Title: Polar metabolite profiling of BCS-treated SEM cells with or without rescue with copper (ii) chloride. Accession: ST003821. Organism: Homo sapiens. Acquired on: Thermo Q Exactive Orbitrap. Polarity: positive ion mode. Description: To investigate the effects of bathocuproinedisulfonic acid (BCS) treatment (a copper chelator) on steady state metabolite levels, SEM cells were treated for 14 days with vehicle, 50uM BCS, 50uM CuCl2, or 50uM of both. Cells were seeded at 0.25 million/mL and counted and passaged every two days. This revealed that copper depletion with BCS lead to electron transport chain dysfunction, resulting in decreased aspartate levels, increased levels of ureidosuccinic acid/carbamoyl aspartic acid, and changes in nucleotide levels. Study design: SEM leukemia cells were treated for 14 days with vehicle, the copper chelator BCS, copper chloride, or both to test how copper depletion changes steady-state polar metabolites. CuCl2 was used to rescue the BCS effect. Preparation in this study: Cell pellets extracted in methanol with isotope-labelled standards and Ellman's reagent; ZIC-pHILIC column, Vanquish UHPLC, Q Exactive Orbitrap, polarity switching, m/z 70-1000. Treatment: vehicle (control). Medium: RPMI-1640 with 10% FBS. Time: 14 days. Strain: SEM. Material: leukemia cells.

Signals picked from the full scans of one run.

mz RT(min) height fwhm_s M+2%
98.077 5.19 7.8e4 13 -
124.063 5.19 7.7e4 17 -
177.120 5.19 7.6e4 12 -
95.060 5.19 6.5e4 22 -
142.050 5.21 2.1e5 20 -
809.894 5.21 1.7e5 19 -
129.099 5.21 1.4e5 15 -
103.054 5.21 1.3e5 16 -
380.983 5.21 1.3e5 93 -
199.116 5.21 1.2e5 20 -
90.217 5.21 8.9e4 106 -
870.940 5.21 7.1e4 12 -
188.129 5.21 6.3e4 45 -
158.090 5.23 2.9e5 20 -
112.039 5.23 1.2e5 23 -
121.028 5.23 9.5e4 41 -
281.139 5.23 9.4e4 25 -
195.076 5.23 9.4e4 22 -
90.055 5.23 6.0e4 31 -
89.071 5.26 1.2e5 22 -
397.980 5.26 1.2e5 10 -
117.070 5.26 1.1e5 47 -
362.972 5.26 1.1e5 38 -
789.612 5.26 1.1e5 13 -
156.102 5.26 1.0e5 28 -
209.153 5.26 7.2e4 13 -
183.101 5.26 6.4e4 22 -
153.066 5.28 1.8e5 35 -
116.070 5.28 7.3e4 31 -
350.157 5.28 7.1e4 17 -
413.942 5.31 2.3e5 33 -
228.243 5.31 1.1e5 10 -
91.054 5.31 8.3e4 38 -
168.065 5.31 8.0e4 20 -
177.054 5.31 7.1e4 17 -
395.993 5.33 1.3e5 129 -
90.547 5.33 1.0e5 99 -
136.062 5.33 9.0e4 15 -
136.105 5.33 8.6e4 23 -
160.097 5.33 6.6e4 15 -
